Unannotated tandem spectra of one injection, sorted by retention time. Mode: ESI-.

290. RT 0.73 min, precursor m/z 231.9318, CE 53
91.9914 -> 100, 99.9273 -> 47, 155.1322 -> 33, 59.9541 -> 30, 57.0463 -> 29

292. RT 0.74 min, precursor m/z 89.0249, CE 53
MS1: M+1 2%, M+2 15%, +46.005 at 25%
89.0252 -> 100, 80.0408 -> 9

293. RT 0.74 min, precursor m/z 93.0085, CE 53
93.0105 -> 100, 65.0146 -> 62, 64.0066 -> 26, 65.9985 -> 19

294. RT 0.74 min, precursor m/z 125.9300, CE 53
91.9920 -> 100, 125.9307 -> 67, 116.9799 -> 35, 113.7140 -> 32, 78.1250 -> 32
80.6098 -> 28, 51.8724 -> 28

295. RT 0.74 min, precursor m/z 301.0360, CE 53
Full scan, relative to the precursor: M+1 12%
91.9927 -> 100, 78.9662 -> 53, 134.9938 -> 53, 96.9774 -> 51, 209.0100 -> 42
229.0165 -> 42, 301.0382 -> 28, 283.9355 -> 24

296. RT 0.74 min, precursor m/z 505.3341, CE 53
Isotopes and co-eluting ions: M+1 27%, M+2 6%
79.9578 -> 100, 95.9533 -> 93, 96.9613 -> 66, 505.3339 -> 21, 91.9890 -> 17
91.9944 -> 15, 199.1889 -> 8, 283.2136 -> 7, 204.7615 -> 7, 71.0063 -> 7

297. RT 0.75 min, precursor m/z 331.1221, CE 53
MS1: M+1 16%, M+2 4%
96.9612 -> 100, 79.9579 -> 48, 95.9534 -> 17, 320.7557 -> 8, 52.0016 -> 8
77.0050 -> 7, 55.9598 -> 5

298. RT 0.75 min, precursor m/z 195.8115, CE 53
160.8434 -> 100, 91.9921 -> 36, 195.8116 -> 24, 144.0949 -> 18

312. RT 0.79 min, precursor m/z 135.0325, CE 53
99.9267 -> 100, 92.0262 -> 84, 135.0327 -> 79, 91.9893 -> 78, 91.9943 -> 37
65.0144 -> 28

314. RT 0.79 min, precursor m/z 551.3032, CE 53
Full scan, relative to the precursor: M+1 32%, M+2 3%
96.9612 -> 100, 79.9578 -> 15, 551.3054 -> 10

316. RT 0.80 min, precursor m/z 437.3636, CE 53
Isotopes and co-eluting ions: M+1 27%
437.3641 -> 100, 91.9911 -> 41, 96.9614 -> 17, 432.8850 -> 16, 79.9579 -> 12
54.9656 -> 10

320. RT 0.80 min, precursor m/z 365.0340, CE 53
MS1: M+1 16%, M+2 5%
63.0240 -> 100, 65.0033 -> 92, 285.0781 -> 79, 91.9929 -> 74, 365.0350 -> 54
96.9613 -> 42, 91.9875 -> 33, 167.9333 -> 29, 77.9045 -> 27, 183.2067 -> 26

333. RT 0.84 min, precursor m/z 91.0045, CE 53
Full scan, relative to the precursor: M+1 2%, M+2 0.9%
74.2564 -> 100, 56.8784 -> 96, 85.8021 -> 90, 55.6093 -> 89, 58.4568 -> 88
51.8714 -> 87, 50.6670 -> 86, 54.6709 -> 85, 53.9134 -> 81

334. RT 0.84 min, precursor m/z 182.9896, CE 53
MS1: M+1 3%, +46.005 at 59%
68.9958 -> 100, 112.9871 -> 25

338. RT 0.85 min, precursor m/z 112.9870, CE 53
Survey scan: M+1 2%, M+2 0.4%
68.9959 -> 100, 112.9870 -> 6, 91.9909 -> 2

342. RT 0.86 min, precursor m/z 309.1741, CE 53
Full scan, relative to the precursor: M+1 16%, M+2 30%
96.9611 -> 100, 79.9577 -> 51, 309.1744 -> 26, 95.9532 -> 21, 80.9657 -> 2
91.9915 -> 2

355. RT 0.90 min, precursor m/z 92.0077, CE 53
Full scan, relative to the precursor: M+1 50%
64.2344 -> 100, 70.7385 -> 96, 76.0740 -> 92

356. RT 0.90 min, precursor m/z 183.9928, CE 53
91.9900 -> 100, 105.0361 -> 47, 168.0235 -> 41, 91.9949 -> 39, 157.8861 -> 38

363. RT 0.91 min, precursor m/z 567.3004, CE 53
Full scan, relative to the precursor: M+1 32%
96.9612 -> 100, 79.9579 -> 19, 567.3019 -> 12

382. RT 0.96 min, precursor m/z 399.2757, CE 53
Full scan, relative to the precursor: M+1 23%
79.9579 -> 100, 91.9910 -> 76, 72.9932 -> 41, 96.9616 -> 31, 198.0869 -> 31
74.0252 -> 26, 176.8739 -> 26, 149.0622 -> 26

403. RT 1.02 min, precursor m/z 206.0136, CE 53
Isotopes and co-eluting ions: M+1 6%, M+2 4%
80.9657 -> 100

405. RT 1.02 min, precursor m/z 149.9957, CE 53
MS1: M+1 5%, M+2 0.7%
149.9959 -> 100, 91.9940 -> 33, 106.0059 -> 33, 91.9883 -> 31, 122.0013 -> 20
70.8990 -> 14

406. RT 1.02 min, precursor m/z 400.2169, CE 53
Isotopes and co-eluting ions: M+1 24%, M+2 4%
79.9578 -> 100, 124.0088 -> 54, 400.2183 -> 13, 80.9657 -> 4, 106.9821 -> 3
91.9901 -> 3

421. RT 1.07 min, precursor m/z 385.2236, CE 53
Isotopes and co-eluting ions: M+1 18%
91.9890 -> 100, 91.9944 -> 78, 385.2235 -> 56, 297.2430 -> 45, 331.0736 -> 42
187.1702 -> 37

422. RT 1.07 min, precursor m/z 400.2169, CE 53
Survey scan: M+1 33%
79.9579 -> 100, 124.0089 -> 55, 91.9884 -> 20, 91.9946 -> 18, 210.8207 -> 9
80.9658 -> 8

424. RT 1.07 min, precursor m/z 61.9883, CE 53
61.9883 -> 100

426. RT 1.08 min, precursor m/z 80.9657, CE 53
80.9656 -> 100, 65.7610 -> 6

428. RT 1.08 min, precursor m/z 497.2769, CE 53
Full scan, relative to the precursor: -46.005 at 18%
79.9578 -> 100, 497.2780 -> 89, 80.9655 -> 14, 106.9822 -> 9, 91.9883 -> 6
91.9942 -> 5, 80.9573 -> 5, 124.0092 -> 4, 491.1287 -> 3, 60.0099 -> 3

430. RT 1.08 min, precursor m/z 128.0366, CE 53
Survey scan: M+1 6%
128.0368 -> 100, 91.9914 -> 35, 67.9569 -> 25, 71.5022 -> 24, 87.5769 -> 24
86.1440 -> 23, 77.2041 -> 23, 88.7914 -> 22, 60.4406 -> 21, 52.5886 -> 19

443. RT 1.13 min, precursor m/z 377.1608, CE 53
61.9885 -> 100, 152.9691 -> 83, 85.9181 -> 76, 111.0471 -> 76, 78.9662 -> 75
80.8855 -> 70, 122.1200 -> 63

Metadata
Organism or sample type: Mus musculus
Mass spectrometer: Thermo Q Exactive Orbitrap
Study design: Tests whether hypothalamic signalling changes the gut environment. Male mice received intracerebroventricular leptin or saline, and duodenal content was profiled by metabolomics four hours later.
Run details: treatment: vehicle (saline); material: duodenum intestinal content; time: 4 h after injection; chromatography: HILIC; Merck SeQuant ZIC-HILIC (150 x 2.1 mm, 5 µm); treatment group: Vehicle
Dataset: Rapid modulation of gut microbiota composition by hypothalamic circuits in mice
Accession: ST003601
